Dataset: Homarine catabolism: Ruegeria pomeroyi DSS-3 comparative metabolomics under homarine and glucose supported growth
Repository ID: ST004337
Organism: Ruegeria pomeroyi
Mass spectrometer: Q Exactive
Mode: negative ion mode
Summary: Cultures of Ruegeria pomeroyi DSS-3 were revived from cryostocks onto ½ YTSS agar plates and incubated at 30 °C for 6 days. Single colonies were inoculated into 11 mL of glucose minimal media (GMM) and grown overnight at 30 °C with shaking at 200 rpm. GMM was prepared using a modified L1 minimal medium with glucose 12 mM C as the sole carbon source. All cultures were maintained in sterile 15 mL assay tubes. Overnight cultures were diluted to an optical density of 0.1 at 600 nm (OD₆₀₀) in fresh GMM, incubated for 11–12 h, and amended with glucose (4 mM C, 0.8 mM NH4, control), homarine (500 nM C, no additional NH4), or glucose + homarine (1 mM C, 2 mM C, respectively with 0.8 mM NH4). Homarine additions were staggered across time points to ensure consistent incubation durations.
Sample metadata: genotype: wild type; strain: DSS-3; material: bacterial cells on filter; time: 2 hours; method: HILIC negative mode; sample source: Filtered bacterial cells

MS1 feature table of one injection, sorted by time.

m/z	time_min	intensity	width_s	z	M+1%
316.0161	10.88	2.3e5	8	-	-
215.0323	10.88	1.1e5	37	-	-
194.9053	10.90	2.6e5	33	-	-
360.0061	10.90	1.1e5	8	-	-
141.0421	10.90	5.2e4	10	-	-
173.0448	10.91	1.8e5	9	-	-
179.0554	10.91	8.7e4	23	-	-
112.0392	10.91	8.5e4	8	-	-
437.9833	10.91	8.5e4	10	-	-
87.0075	10.91	8.4e4	141	-	-
61.0264	10.91	5.7e4	31	-	-
253.0564	10.91	4.0e4	12	-	-
216.0883	10.91	3.9e4	7	-	-
129.0546	10.93	4.8e4	58	-	-
298.9895	10.93	4.3e4	6	-	-
217.0292	10.93	4.1e4	13	-	-
74.9925	10.95	4.7e4	12	-	-
381.9879	10.95	3.9e4	9	-	-
125.8990	10.95	3.8e4	8	-	-
116.0342	10.96	4.4e4	14	-	-
123.9890	10.96	3.8e4	7	-	-
82.0479	10.96	3.5e4	9	-	-
332.8840	10.98	4.3e4	8	-	-
144.9744	10.98	4.1e4	13	-	-
239.1399	10.99	5.1e4	27	-	-
89.0232	11.01	1.3e5	37	-	-
140.9850	11.01	4.9e4	68	-	-
160.0608	11.03	7.1e4	9	-	-
235.1211	11.03	6.4e4	27	-	-
61.0260	11.03	5.1e4	19	-	-
132.9931	11.03	3.4e4	6	-	-
171.1381	11.04	5.6e4	31	-	-
99.0075	11.06	5.2e4	11	-	-
88.0391	11.09	2.5e5	9	-	-
313.1130	11.09	1.4e5	10	-	-
113.0345	11.09	7.5e4	9	-	-
378.9938	11.09	6.3e4	7	-	-
353.0595	11.09	6.3e4	19	-	-
166.0613	11.09	5.0e4	6	-	-
336.8987	11.09	4.8e4	14	-	-
160.0507	11.09	4.2e4	6	-	-
184.0621	11.09	4.0e4	13	-	-
397.0043	11.10	1.9e5	12	-	-
341.0091	11.10	8.7e4	12	-	-
207.0358	11.10	8.3e4	11	-	-
350.0435	11.10	5.9e4	15	-	-
195.9051	11.10	3.7e4	7	-	-
167.0430	11.12	2.5e5	12	-	-
325.1253	11.12	1.1e5	14	-	-
61.0361	11.12	7.9e4	7	-	-
61.0049	11.12	4.7e4	15	-	-
61.0097	11.12	3.8e4	10	-	-
131.0452	11.13	1.2e5	11	-	-
107.0371	11.13	4.5e4	6	-	-
214.0802	11.15	1.3e5	24	-	-
108.0191	11.15	1.2e5	6	-	-
90.0085	11.15	7.1e4	11	-	-
143.0340	11.15	6.7e4	35	-	-
249.0548	11.15	6.3e4	12	-	-
135.0553	11.15	5.8e4	13	-	-
321.0237	11.15	4.2e4	7	-	-
82.0479	11.15	3.6e4	5	-	-
373.0229	11.16	9.0e4	10	-	-
429.0181	11.16	6.7e4	16	-	-
146.0578	11.16	4.7e4	9	-	-
221.1543	11.16	3.6e4	8	-	-
115.0389	11.19	6.6e4	24	-	-
312.8988	11.19	4.2e4	10	-	-
136.9356	11.21	3.4e4	8	-	-
525.0061	11.22	4.9e4	6	-	-
102.0548	11.24	2.7e5	7	-	-
540.0538	11.24	2.2e5	16	-	-
161.0447	11.24	1.5e5	32	-	-
316.0161	11.24	5.4e4	16	-	-
239.1399	11.24	4.6e4	5	-	-
298.9896	11.24	4.3e4	14	-	-
71.0126	11.25	1.4e5	37	-	-
112.0141	11.25	6.2e4	31	-	-
242.0781	11.25	6.1e4	7	-	-
684.0844	11.25	5.2e4	8	-	-
116.9587	11.25	4.0e4	8	-	-
113.0232	11.27	1.1e5	27	-	-
112.0392	11.29	7.8e4	12	-	-
473.2829	11.29	6.6e4	22	-	-
105.9347	11.29	3.6e4	13	-	-
68.0129	11.30	3.2e5	13	-	-
66.0085	11.30	2.0e5	6	-	-
150.0663	11.30	1.8e5	15	-	-
95.0238	11.30	1.6e5	15	-	-
99.0187	11.30	1.6e5	29	-	-
124.0505	11.30	1.5e5	7	-	-
108.0191	11.30	1.3e5	13	-	-
111.0188	11.30	1.0e5	16	-	-
108.0555	11.30	8.3e4	10	-	-
72.9918	11.30	5.5e4	12	-	-
170.9960	11.32	5.0e4	34	-	-
157.0113	11.33	5.7e4	6	-	-
226.8363	11.35	7.3e4	16	-	-
219.0984	11.35	6.3e4	7	-	-
326.1093	11.35	5.1e4	6	-	-
82.0479	11.35	3.8e4	5	-	-
92.0493	11.36	9.8e4	9	-	-
171.0668	11.38	3.3e5	5	-	-
131.0353	11.38	3.3e5	5	-	-
130.0400	11.38	3.2e5	6	-	-
163.0616	11.38	2.5e5	8	-	-
122.0348	11.38	2.0e5	11	-	-
107.0432	11.38	2.0e5	13	-	-
162.0664	11.38	1.9e5	8	-	-
133.0509	11.38	1.9e5	8	-	-
186.0779	11.38	1.7e5	9	-	-
175.0617	11.38	1.6e5	14	-	-
107.0239	11.38	1.3e5	13	-	-
147.0665	11.38	1.3e5	13	-	-
198.0779	11.38	1.2e5	5	-	-
121.0396	11.38	1.2e5	18	-	-
93.0082	11.38	1.0e5	6	-	-
177.0773	11.38	1.0e5	17	-	-
144.0557	11.38	7.6e4	9	-	-
152.5337	11.39	1.9e5	15	-	-
497.0933	11.39	1.1e5	11	-	-
366.9905	11.41	1.9e5	15	-	-
226.0539	11.41	1.7e5	61	-	-
91.0208	11.41	1.7e5	35	-	-
328.0584	11.42	2.8e5	13	-	-
96.9836	11.42	2.1e5	133	-	-
205.1592	11.42	1.6e5	69	-	-
147.0289	11.42	1.2e5	14	-	-
321.0875	11.44	2.5e5	19	-	-
115.0753	11.44	1.8e5	52	-	-
125.0345	11.44	9.8e4	15	-	-
368.9881	11.44	7.8e4	8	-	-
136.8620	11.46	2.4e5	7	-	-
88.9868	11.46	2.3e5	15	-	-
90.9701	11.46	2.3e5	8	-	-
96.9589	11.46	2.3e5	19	-	-
112.9981	11.46	1.4e5	7	-	-
143.1067	11.46	1.3e5	18	-	-
248.9730	11.46	1.2e5	8	-	-
115.0042	11.46	7.0e4	11	-	-
308.0723	11.47	3.1e5	16	-	-
214.0809	11.47	1.8e5	11	-	-
475.1114	11.47	1.0e5	9	-	-
96.0078	11.47	7.9e4	19	-	-
169.0302	11.47	7.4e4	5	-	-
123.9009	11.49	2.1e5	15	-	-
308.0813	11.49	1.1e5	11	-	-
77.9683	11.50	1.9e5	90	-	-
315.0700	11.52	1.2e5	13	-	-
123.9461	11.54	7.1e4	8	-	-
181.0134	11.55	1.5e5	8	-	-
357.1336	11.55	1.5e5	9	-	-
379.9778	11.55	1.1e5	12	-	-
98.9478	11.57	3.0e5	222	-	-
331.0553	11.57	2.2e5	17	-	-
61.1154	11.57	2.2e5	31	-	-
93.0333	11.57	1.8e5	241	-	-
146.5032	11.57	1.6e5	13	-	-
85.0283	11.57	1.6e5	20	-	-
145.5887	11.57	1.4e5	9	-	-
457.9555	11.57	1.1e5	12	-	-
129.0183	11.58	3.2e5	10	-	-
184.0011	11.58	1.6e5	19	-	-
123.9920	11.58	1.0e5	16	-	-
163.0616	11.60	3.5e5	8	-	-
159.0667	11.60	3.2e5	8	-	-
123.0553	11.60	2.6e5	10	-	-
487.3633	11.60	1.5e5	14	-	-
198.0778	11.60	1.2e5	6	-	-
150.0663	11.61	3.6e5	5	-	-
92.0242	11.61	3.4e5	9	-	-
90.0085	11.61	2.9e5	5	-	-
175.0617	11.61	2.8e5	6	-	-
134.0349	11.61	2.7e5	8	-	-
147.0665	11.61	2.4e5	5	-	-
104.0341	11.61	1.6e5	8	-	-
100.0392	11.61	1.5e5	22	-	-
149.0459	11.61	1.3e5	8	-	-
173.0456	11.61	1.2e5	8	-	-
61.9981	11.63	1.8e5	12	-	-
61.0359	11.63	1.5e5	23	-	-
78.9656	11.63	1.5e5	143	-	-
331.0455	11.63	1.5e5	9	-	-
217.0825	11.64	3.3e5	10	-	-
226.8312	11.64	1.2e5	7	-	-
202.0029	11.64	1.1e5	10	-	-
210.0589	11.66	1.1e5	7	-	-
98.0235	11.67	2.2e5	47	-	-
110.0348	11.67	1.8e5	9	-	-
142.0499	11.67	1.7e5	6	-	-
95.0239	11.67	1.5e5	10	-	-
111.0552	11.67	1.5e5	7	-	-
114.0185	11.67	1.4e5	7	-	-
96.0079	11.67	1.3e5	13	-	-
138.0186	11.67	1.1e5	32	-	-
65.0133	11.69	3.4e5	9	-	-
82.0398	11.69	2.4e5	6	-	-
124.0505	11.69	2.0e5	10	-	-
108.0191	11.69	1.5e5	7	-	-
111.0188	11.69	1.2e5	9	-	-
